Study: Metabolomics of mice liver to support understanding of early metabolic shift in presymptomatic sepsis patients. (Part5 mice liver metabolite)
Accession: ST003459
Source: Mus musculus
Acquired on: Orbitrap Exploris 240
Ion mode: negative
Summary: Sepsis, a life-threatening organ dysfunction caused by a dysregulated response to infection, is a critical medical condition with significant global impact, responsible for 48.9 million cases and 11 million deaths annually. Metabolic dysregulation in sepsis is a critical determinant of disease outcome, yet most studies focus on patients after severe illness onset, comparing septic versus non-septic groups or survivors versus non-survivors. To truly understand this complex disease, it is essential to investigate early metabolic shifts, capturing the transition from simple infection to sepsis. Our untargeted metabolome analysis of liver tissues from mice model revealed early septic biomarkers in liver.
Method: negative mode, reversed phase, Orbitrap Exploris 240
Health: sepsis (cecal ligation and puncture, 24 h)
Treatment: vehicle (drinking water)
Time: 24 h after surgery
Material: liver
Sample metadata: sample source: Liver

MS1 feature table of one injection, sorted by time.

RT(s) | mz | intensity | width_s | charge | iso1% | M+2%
406 | 413.131 | 5.8e4 | 3 | - | - | -
407 | 391.149 | 1.5e5 | 3 | - | - | -
407 | 402.021 | 1.0e5 | 3 | - | - | -
407 | 345.143 | 8.0e4 | 3 | - | - | -
407 | 690.799 | 6.4e4 | 2 | 2 | 51 | -
407 | 171.947 | 3.6e4 | 12 | - | - | -
407 | 822.484 | 1.5e5 | 3 | 2 | 77 | -
407 | 472.242 | 1.4e5 | 3 | - | - | -
407 | 159.066 | 8.7e4 | 5 | - | - | -
407 | 528.316 | 7.8e4 | 3 | - | - | -
407 | 115.076 | 6.3e4 | 3 | - | - | -
407 | 333.008 | 5.8e4 | 3 | - | - | -
407 | 903.470 | 4.7e4 | 3 | - | - | -
408 | 513.255 | 2.7e5 | 3 | 1 | 28 | -
408 | 547.206 | 1.7e5 | 3 | - | - | -
408 | 213.915 | 8.4e4 | 47 | - | - | -
408 | 462.257 | 7.8e4 | 3 | - | - | -
408 | 271.929 | 5.6e4 | 45 | - | - | -
408 | 314.172 | 5.4e4 | 3 | - | - | -
408 | 428.165 | 4.5e4 | 3 | - | - | -
408 | 762.396 | 3.7e4 | 3 | - | - | -
409 | 442.217 | 2.7e5 | 3 | - | - | -
409 | 435.239 | 1.3e5 | 3 | - | - | -
409 | 364.201 | 7.5e4 | 3 | - | - | -
409 | 486.294 | 6.9e4 | 3 | - | - | -
409 | 445.267 | 6.6e4 | 5 | - | - | -
409 | 399.261 | 6.1e4 | 5 | - | - | -
409 | 362.175 | 4.5e4 | 3 | - | - | -
409 | 392.219 | 1.2e5 | 3 | - | - | -
409 | 293.114 | 7.6e4 | 3 | - | - | -
410 | 726.318 | 8.3e4 | 3 | 2 | 62 | -
410 | 271.065 | 5.3e4 | 3 | - | - | -
410 | 102.934 | 4.6e4 | 19 | - | - | -
411 | 314.209 | 1.5e5 | 3 | - | - | -
411 | 414.046 | 1.2e5 | 4 | - | - | -
411 | 330.204 | 8.8e4 | 3 | - | - | -
411 | 331.036 | 7.8e4 | 3 | - | - | -
411 | 236.979 | 6.9e4 | 5 | - | - | -
411 | 377.041 | 6.1e4 | 3 | - | - | -
411 | 404.017 | 5.8e4 | 4 | - | - | -
411 | 313.133 | 4.7e4 | 3 | - | - | -
411 | 629.803 | 2.9e5 | 3 | 2 | 69 | -
411 | 555.319 | 2.4e5 | 3 | 1 | 31 | -
411 | 391.149 | 1.7e5 | 4 | 1 | 20 | -
411 | 300.193 | 1.6e5 | 3 | 1 | 18 | -
411 | 499.239 | 1.2e5 | 3 | - | - | -
411 | 230.140 | 9.4e4 | 3 | - | - | -
411 | 345.143 | 8.1e4 | 5 | - | - | -
411 | 367.052 | 6.6e4 | 6 | - | - | -
411 | 414.186 | 5.8e4 | 7 | - | - | -
411 | 247.119 | 5.5e4 | 3 | - | - | -
411 | 413.131 | 5.3e4 | 5 | - | - | -
411 | 379.081 | 4.8e4 | 3 | - | - | -
411 | 445.068 | 3.9e4 | 3 | - | - | -
412 | 662.289 | 9.3e4 | 3 | 2 | 66 | -
412 | 311.943 | 5.2e4 | 2 | - | - | -
412 | 301.914 | 5.1e4 | 3 | - | - | -
413 | 584.292 | 1.4e5 | 3 | - | - | -
413 | 344.219 | 8.4e4 | 3 | - | - | -
413 | 506.275 | 7.2e4 | 4 | - | - | -
413 | 533.294 | 6.6e4 | 3 | - | - | -
413 | 458.212 | 6.1e4 | 2 | - | - | -
413 | 470.299 | 4.4e4 | 5 | - | - | -
413 | 739.845 | 1.4e5 | 3 | 2 | 88 | -
413 | 785.388 | 1.3e5 | 3 | 1 | 35 | -
413 | 172.098 | 1.1e5 | 3 | - | - | -
413 | 871.471 | 9.2e4 | 3 | - | - | -
414 | 289.141 | 2.8e5 | 3 | 1 | 10 | -
414 | 471.208 | 2.5e5 | 3 | - | - | -
414 | 357.128 | 2.5e5 | 3 | - | - | -
414 | 555.265 | 2.1e5 | 3 | 1 | 29 | -
414 | 243.135 | 1.5e5 | 4 | - | - | -
414 | 362.209 | 1.2e5 | 3 | - | - | -
414 | 477.249 | 1.1e5 | 3 | 1 | 28 | 47
414 | 371.230 | 1.0e5 | 5 | 1 | 18 | -
414 | 504.268 | 8.3e4 | 3 | - | - | -
414 | 487.278 | 7.8e4 | 3 | - | - | -
414 | 420.210 | 6.3e4 | 3 | - | - | -
414 | 403.199 | 3.6e4 | 3 | - | - | -
415 | 314.209 | 1.6e5 | 3 | 1 | 18 | -
415 | 910.414 | 1.3e5 | 4 | 1 | 47 | 18
415 | 198.114 | 7.4e4 | 3 | - | - | -
415 | 428.201 | 6.7e4 | 5 | - | - | -
415 | 279.112 | 5.6e4 | 3 | - | - | -
415 | 401.240 | 5.1e4 | 8 | - | - | -
415 | 444.196 | 3.9e4 | 6 | - | - | -
415 | 454.267 | 2.8e5 | 3 | 1 | 24 | -
415 | 456.063 | 1.4e5 | 3 | - | - | -
415 | 516.287 | 1.3e5 | 3 | - | - | -
415 | 446.034 | 8.2e4 | 3 | - | - | -
416 | 430.160 | 1.2e5 | 3 | - | - | -
416 | 372.214 | 1.0e5 | 5 | - | - | -
416 | 474.189 | 9.4e4 | 3 | - | - | -
416 | 485.222 | 5.7e4 | 5 | - | - | -
416 | 515.234 | 4.9e4 | 5 | - | - | -
416 | 529.250 | 4.8e4 | 5 | - | - | -
416 | 131.071 | 4.2e4 | 15 | - | - | -
416 | 563.234 | 3.9e4 | 3 | - | - | -
417 | 397.246 | 2.9e5 | 4 | 1 | 18 | -
417 | 454.217 | 1.6e5 | 3 | - | - | -
417 | 274.166 | 1.3e5 | 3 | - | - | -
417 | 729.434 | 7.0e4 | 3 | - | - | -
417 | 547.239 | 5.2e4 | 3 | - | - | -
417 | 433.246 | 4.9e4 | 4 | - | - | -
417 | 384.175 | 1.9e5 | 3 | - | - | -
417 | 330.204 | 1.2e5 | 5 | 1 | 21 | -
417 | 406.199 | 1.0e5 | 3 | - | - | -
417 | 333.178 | 9.3e4 | 3 | - | - | -
417 | 306.159 | 7.5e4 | 3 | - | - | -
417 | 270.182 | 5.4e4 | 3 | - | - | -
417 | 340.188 | 5.2e4 | 4 | - | - | -
417 | 806.950 | 4.8e4 | 3 | 2 | 149 | -
417 | 84.991 | 4.1e4 | 95 | - | - | -
418 | 201.113 | 9.2e4 | 3 | - | - | -
418 | 653.801 | 8.1e4 | 3 | 1 | 40 | -
418 | 378.203 | 7.8e4 | 3 | - | - | -
418 | 514.326 | 5.7e4 | 3 | - | - | -
419 | 527.270 | 1.4e5 | 3 | 1 | 18 | -
419 | 392.168 | 1.1e5 | 3 | - | - | -
419 | 429.235 | 8.2e4 | 3 | - | - | -
419 | 549.218 | 8.1e4 | 3 | - | - | -
419 | 245.096 | 7.8e4 | 3 | - | - | -
419 | 449.254 | 7.4e4 | 3 | - | - | -
419 | 349.002 | 5.9e4 | 3 | - | - | -
419 | 476.273 | 5.7e4 | 3 | - | - | -
419 | 243.026 | 5.6e4 | 3 | - | - | -
419 | 459.283 | 5.5e4 | 3 | - | - | -
419 | 494.155 | 5.3e4 | 4 | - | - | -
419 | 506.161 | 4.9e4 | 3 | - | - | -
419 | 487.306 | 4.3e4 | 3 | - | - | -
419 | 348.193 | 2.2e5 | 3 | - | - | -
419 | 344.219 | 2.0e5 | 3 | 1 | 25 | -
419 | 236.093 | 1.9e5 | 3 | - | - | -
419 | 213.113 | 1.8e5 | 3 | - | - | -
419 | 626.302 | 1.3e5 | 3 | - | - | -
419 | 548.287 | 9.0e4 | 3 | - | - | -
419 | 458.212 | 9.0e4 | 3 | - | - | -
419 | 462.186 | 7.2e4 | 3 | - | - | -
419 | 364.188 | 6.9e4 | 6 | - | - | -
419 | 512.309 | 5.8e4 | 3 | - | - | -
420 | 413.277 | 8.8e4 | 3 | - | - | -
420 | 866.434 | 3.6e4 | 3 | 2 | 73 | -
421 | 456.233 | 2.6e5 | 3 | 1 | 21 | -
421 | 127.076 | 1.1e5 | 3 | - | - | -
421 | 199.043 | 8.6e4 | 3 | - | - | -
421 | 378.216 | 7.5e4 | 3 | - | - | -
421 | 196.025 | 7.3e4 | 3 | - | - | -
421 | 103.040 | 6.0e4 | 5 | - | - | -
421 | 405.235 | 5.8e4 | 3 | - | - | -
421 | 111.082 | 4.7e4 | 4 | - | - | -
421 | 536.286 | 4.6e4 | 3 | - | - | -
421 | 244.985 | 2.0e5 | 4 | - | - | -
421 | 180.989 | 1.0e5 | 4 | - | - | -
421 | 415.235 | 6.9e4 | 3 | - | - | -
421 | 614.302 | 6.5e4 | 3 | - | - | -
421 | 500.309 | 4.6e4 | 3 | - | - | -
421 | 163.040 | 4.3e4 | 4 | - | - | -
421 | 468.283 | 4.1e4 | 3 | - | - | -
422 | 137.024 | 7.8e4 | 3 | - | - | -
422 | 229.108 | 7.0e4 | 3 | - | - | -
422 | 559.292 | 4.2e4 | 3 | - | - | -
423 | 243.124 | 4.8e4 | 4 | - | - | -
423 | 241.054 | 4.5e4 | 3 | - | - | -
423 | 214.926 | 3.6e4 | 38 | - | - | -
423 | 670.361 | 1.7e5 | 3 | - | - | -
423 | 192.993 | 1.6e5 | 79 | - | - | -
423 | 798.419 | 9.7e4 | 3 | - | - | -
423 | 157.087 | 5.4e4 | 3 | - | - | -
423 | 334.036 | 5.3e4 | 3 | - | - | -
424 | 557.330 | 1.3e5 | 3 | - | - | -
424 | 624.323 | 1.1e5 | 3 | - | - | -
424 | 563.234 | 1.0e5 | 3 | - | - | -
424 | 182.989 | 6.4e4 | 11 | - | - | -
424 | 234.924 | 6.0e4 | 19 | - | - | -
424 | 565.322 | 5.2e4 | 3 | - | - | -
425 | 561.254 | 1.1e5 | 3 | 1 | 25 | -
425 | 394.902 | 1.0e5 | 50 | - | - | -
425 | 514.325 | 7.1e4 | 3 | - | - | -
425 | 487.306 | 6.5e4 | 3 | - | - | -
425 | 285.080 | 5.9e4 | 3 | - | - | -
425 | 483.238 | 5.2e4 | 3 | - | - | -
425 | 433.195 | 5.1e4 | 3 | - | - | -
425 | 392.183 | 5.0e4 | 4 | - | - | -
425 | 447.261 | 4.4e4 | 4 | - | - | -
425 | 217.108 | 4.4e4 | 5 | - | - | -
425 | 410.189 | 2.0e5 | 3 | - | - | -
425 | 437.208 | 1.5e5 | 3 | 1 | 19 | -
425 | 364.188 | 1.1e5 | 3 | - | - | -
425 | 412.186 | 6.1e4 | 3 | - | - | -
426 | 645.212 | 2.1e5 | 3 | 1 | 27 | 40
426 | 723.228 | 2.1e5 | 3 | 1 | 32 | -
426 | 672.231 | 1.8e5 | 3 | 1 | 33 | -
426 | 230.986 | 1.1e5 | 3 | - | - | -
426 | 825.419 | 1.0e5 | 3 | 2 | 79 | -
426 | 655.241 | 1.0e5 | 3 | - | - | -
426 | 255.087 | 8.4e4 | 3 | - | - | -
426 | 668.218 | 7.7e4 | 3 | - | - | -
426 | 754.403 | 7.5e4 | 5 | 1 | 42 | -
426 | 783.905 | 3.9e4 | 3 | - | - | -
426 | 294.982 | 3.9e4 | 3 | - | - | -
427 | 227.093 | 2.8e5 | 3 | - | - | -
427 | 261.134 | 2.7e5 | 3 | - | - | -
427 | 585.258 | 2.4e5 | 3 | - | - | -
427 | 378.203 | 3.8e4 | 4 | - | - | -
427 | 253.919 | 1.1e5 | 46 | - | - | -
427 | 962.009 | 7.2e4 | 3 | 2 | 129 | -
427 | 488.252 | 5.7e4 | 5 | - | - | -
427 | 751.396 | 5.4e4 | 3 | 2 | 97 | -
427 | 408.196 | 5.0e4 | 3 | - | - | -
427 | 289.934 | 4.8e4 | 15 | - | - | -
427 | 131.952 | 3.9e4 | 21 | - | - | -
429 | 443.288 | 1.0e5 | 3 | - | - | -
429 | 451.166 | 9.6e4 | 3 | - | - | -
429 | 303.138 | 7.0e4 | 3 | - | - | -
429 | 541.285 | 5.9e4 | 3 | - | - | -
429 | 213.015 | 5.2e4 | 4 | - | - | -
430 | 372.214 | 1.2e5 | 3 | - | - | -
430 | 498.330 | 5.7e4 | 3 | - | - | -
430 | 472.191 | 5.4e4 | 3 | - | - | -
430 | 169.925 | 5.2e4 | 20 | - | - | -
430 | 626.339 | 4.2e4 | 3 | - | - | -
431 | 392.232 | 2.7e5 | 3 | - | - | -
431 | 419.251 | 2.6e5 | 3 | - | - | -
431 | 552.214 | 1.6e5 | 3 | - | - | -
431 | 666.207 | 1.4e5 | 3 | 1 | 27 | -
431 | 394.229 | 1.1e5 | 3 | - | - | -
431 | 588.191 | 9.4e4 | 3 | - | - | -
431 | 485.223 | 9.2e4 | 3 | - | - | -
431 | 415.238 | 8.9e4 | 3 | - | - | -
431 | 407.206 | 6.6e4 | 5 | - | - | -
431 | 376.224 | 1.6e5 | 5 | - | - | -
431 | 615.210 | 8.6e4 | 3 | - | - | -
431 | 398.191 | 8.3e4 | 3 | - | - | -
431 | 151.113 | 6.9e4 | 3 | - | - | -
431 | 195.103 | 6.8e4 | 4 | - | - | -
431 | 490.217 | 6.4e4 | 3 | - | - | -
431 | 289.166 | 5.3e4 | 3 | - | - | -
433 | 102.934 | 5.7e4 | 11 | - | - | -
434 | 406.199 | 8.4e4 | 3 | - | - | -
435 | 183.005 | 1.1e5 | 3 | - | - | -
435 | 167.108 | 7.3e4 | 4 | - | - | -
435 | 294.982 | 4.6e4 | 3 | - | - | -
435 | 185.082 | 1.6e5 | 3 | 1 | 8 | -
436 | 390.240 | 1.4e5 | 4 | 1 | 20 | -
436 | 611.414 | 1.3e5 | 3 | - | - | -
436 | 249.032 | 9.8e4 | 3 | - | - | -
436 | 504.233 | 4.6e4 | 4 | - | - | -
436 | 199.098 | 3.9e4 | 5 | - | - | -
437 | 299.934 | 1.5e5 | 3 | - | - | -
437 | 119.908 | 6.6e4 | 20 | - | - | -
437 | 301.931 | 5.6e4 | 3 | - | - | -
437 | 356.219 | 5.0e4 | 3 | - | - | -
437 | 142.914 | 4.1e4 | 6 | - | - | -
437 | 339.956 | 1.9e5 | 3 | - | - | -
437 | 125.097 | 1.3e5 | 3 | - | - | -
437 | 332.020 | 1.1e5 | 3 | - | - | -
437 | 209.079 | 8.7e4 | 3 | - | - | -
437 | 287.022 | 7.5e4 | 3 | - | - | -
437 | 328.026 | 5.9e4 | 3 | - | - | -
437 | 276.994 | 5.9e4 | 3 | - | - | -
437 | 102.934 | 5.2e4 | 3 | - | - | -
437 | 299.096 | 4.6e4 | 4 | - | - | -
437 | 429.251 | 3.9e4 | 5 | - | - | -
438 | 241.039 | 1.3e5 | 3 | - | - | -
438 | 101.981 | 5.6e4 | 63 | - | - | -
439 | 155.071 | 4.7e4 | 3 | - | - | -
439 | 243.124 | 4.3e4 | 10 | - | - | -
439 | 768.414 | 4.3e4 | 3 | - | - | -
439 | 348.051 | 1.2e5 | 3 | - | - | -
439 | 255.070 | 5.4e4 | 3 | - | - | -
439 | 338.023 | 5.1e4 | 3 | - | - | -
439 | 424.224 | 4.9e4 | 3 | - | - | -
439 | 362.030 | 3.9e4 | 5 | - | - | -
440 | 271.166 | 9.3e4 | 3 | - | - | -
441 | 303.145 | 8.8e4 | 3 | - | - | -
441 | 145.087 | 6.8e4 | 3 | - | - | -
441 | 734.410 | 6.0e4 | 3 | 1 | 41 | -
442 | 214.145 | 2.8e5 | 3 | - | - | -
442 | 231.124 | 2.5e5 | 3 | - | - | -
442 | 258.171 | 3.9e4 | 3 | - | - | -
443 | 102.934 | 4.7e4 | 5 | - | - | -
443 | 465.182 | 2.7e5 | 3 | 1 | 28 | -
443 | 579.175 | 1.7e5 | 3 | - | - | -
443 | 501.158 | 1.4e5 | 3 | - | - | -
443 | 528.177 | 1.2e5 | 3 | - | - | -
443 | 511.187 | 1.1e5 | 3 | - | - | -
443 | 255.062 | 1.0e5 | 3 | - | - | -
443 | 371.255 | 1.0e5 | 3 | - | - | -
443 | 357.197 | 8.9e4 | 3 | - | - | -
443 | 524.164 | 5.0e4 | 3 | - | - | -
443 | 503.155 | 3.9e4 | 3 | - | - | -
444 | 224.028 | 5.1e4 | 3 | - | - | -
445 | 625.430 | 2.3e5 | 3 | 1 | 35 | -
445 | 671.436 | 1.4e5 | 3 | 1 | 35 | -
445 | 241.039 | 8.8e4 | 3 | - | - | -
445 | 241.073 | 8.5e4 | 3 | - | - | -
445 | 434.233 | 8.3e4 | 3 | - | - | -
445 | 739.423 | 7.8e4 | 3 | - | - | -
445 | 661.407 | 7.2e4 | 3 | - | - | -
445 | 385.961 | 5.1e4 | 3 | - | - | -
445 | 742.419 | 4.4e4 | 3 | - | - | -
445 | 502.221 | 4.3e4 | 3 | - | - | -
445 | 521.257 | 2.4e5 | 5 | 1 | 27 | 35
445 | 548.276 | 2.1e5 | 3 | - | - | -
445 | 185.082 | 1.4e5 | 3 | - | - | -
446 | 485.281 | 2.8e5 | 3 | 1 | 28 | -
446 | 544.263 | 7.2e4 | 3 | - | - | -
446 | 210.077 | 6.7e4 | 3 | - | - | -
446 | 554.393 | 6.1e4 | 3 | - | - | -
446 | 213.113 | 6.1e4 | 3 | - | - | -
447 | 317.197 | 9.5e4 | 3 | - | - | -
447 | 251.129 | 5.4e4 | 3 | - | - | -
447 | 243.171 | 5.1e4 | 3 | - | - | -
448 | 299.026 | 1.3e5 | 3 | 1 | 16 | -
448 | 403.197 | 4.8e4 | 4 | - | - | -
448 | 102.934 | 4.3e4 | 6 | - | - | -
448 | 257.140 | 4.0e4 | 4 | - | - | -
448 | 239.990 | 3.6e4 | 3 | - | - | -
449 | 416.277 | 1.2e5 | 3 | - | - | -
449 | 370.271 | 5.6e4 | 3 | - | - | -
450 | 165.979 | 2.2e5 | 3 | - | - | -
450 | 159.103 | 6.9e4 | 3 | - | - | -
451 | 168.103 | 6.6e4 | 3 | - | - | -
451 | 435.958 | 6.4e4 | 3 | - | - | -
451 | 512.269 | 5.1e4 | 2 | - | - | -
451 | 147.947 | 4.0e4 | 5 | - | - | -
451 | 289.166 | 3.9e4 | 3 | - | - | -
452 | 269.085 | 6.8e4 | 3 | - | - | -
453 | 185.118 | 1.1e5 | 3 | - | - | -
453 | 188.951 | 7.9e4 | 3 | - | - | -
453 | 294.065 | 6.6e4 | 4 | - | - | -
453 | 190.949 | 5.2e4 | 3 | - | - | -
455 | 417.213 | 8.7e4 | 4 | - | - | -
455 | 250.976 | 2.4e5 | 3 | - | - | -
455 | 345.155 | 1.2e5 | 3 | - | - | -
455 | 134.988 | 1.2e5 | 3 | - | - | -
455 | 287.150 | 6.7e4 | 3 | - | - | -
455 | 152.035 | 6.5e4 | 3 | - | - | -
457 | 159.103 | 5.5e4 | 3 | - | - | -
457 | 102.934 | 5.6e4 | 6 | - | - | -
459 | 221.082 | 8.9e4 | 5 | - | - | -
459 | 239.129 | 3.7e4 | 11 | - | - | -
460 | 384.861 | 7.6e4 | 57 | - | - | -
460 | 241.145 | 4.3e4 | 10 | - | - | -
460 | 325.166 | 4.2e4 | 4 | - | - | -
461 | 431.229 | 2.3e5 | 3 | 1 | 25 | -
461 | 462.878 | 1.3e5 | 80 | - | - | -
461 | 193.100 | 3.9e4 | 3 | - | - | -
461 | 345.228 | 1.2e5 | 3 | - | - | -
461 | 413.191 | 6.8e4 | 3 | - | - | -
461 | 171.947 | 3.6e4 | 29 | - | - | -
462 | 329.085 | 1.4e5 | 3 | - | - | -
462 | 442.167 | 4.4e4 | 14 | - | - | -
463 | 283.101 | 5.7e4 | 3 | - | - | -
463 | 415.233 | 5.6e4 | 3 | - | - | -
463 | 199.134 | 2.1e5 | 3 | - | - | -
463 | 387.099 | 1.7e5 | 3 | - | - | -
463 | 173.118 | 9.8e4 | 5 | - | - | -
464 | 298.047 | 1.3e5 | 3 | - | - | -
464 | 315.058 | 7.4e4 | 3 | - | - | -
464 | 281.027 | 1.7e5 | 3 | - | - | -
464 | 249.113 | 1.2e5 | 4 | - | - | -
464 | 227.129 | 6.5e4 | 3 | - | - | -
464 | 223.028 | 6.3e4 | 2 | - | - | -
465 | 102.934 | 6.3e4 | 8 | - | - | -
465 | 440.041 | 6.1e4 | 3 | - | - | -
465 | 211.134 | 4.9e4 | 6 | - | - | -
466 | 426.968 | 1.1e5 | 3 | - | - | -
466 | 416.207 | 8.1e4 | 3 | - | - | -
466 | 348.220 | 7.9e4 | 3 | - | - | -
466 | 133.907 | 7.0e4 | 10 | - | - | -
466 | 327.164 | 4.5e4 | 3 | - | - | -
467 | 253.145 | 1.2e5 | 3 | - | - | -
467 | 129.976 | 1.1e5 | 80 | - | - | -
468 | 459.980 | 1.1e5 | 3 | - | - | -
468 | 384.935 | 6.0e4 | 67 | - | - | -
468 | 474.781 | 4.1e4 | 76 | - | - | -
468 | 193.087 | 1.0e5 | 3 | - | - | -
468 | 301.166 | 4.5e4 | 7 | - | - | -
469 | 617.767 | 3.8e4 | 42 | - | - | -
470 | 396.960 | 2.6e5 | 3 | - | - | -
470 | 381.987 | 2.0e5 | 3 | - | - | -
470 | 451.970 | 8.3e4 | 3 | - | - | -
470 | 370.003 | 7.6e4 | 3 | - | - | -
470 | 371.958 | 7.0e4 | 3 | - | - | -
470 | 102.933 | 6.0e4 | 3 | - | - | -
470 | 452.923 | 5.0e4 | 55 | - | - | -
470 | 398.956 | 4.8e4 | 3 | - | - | -
470 | 328.904 | 7.5e4 | 82 | - | - | -
470 | 260.917 | 5.3e4 | 5 | - | - | -
470 | 484.834 | 4.8e4 | 70 | - | - | -
470 | 486.786 | 4.8e4 | 67 | - | - | -
471 | 229.145 | 1.2e5 | 3 | - | - | -
471 | 316.948 | 1.0e5 | 84 | - | - | -
471 | 198.932 | 4.5e4 | 77 | - | - | -
471 | 355.158 | 3.7e4 | 5 | - | - | -
471 | 474.192 | 3.7e4 | 7 | - | - | -
472 | 183.856 | 4.3e4 | 6 | - | - | -
472 | 241.914 | 3.6e4 | 8 | - | - | -
472 | 219.951 | 5.9e4 | 12 | - | - | -
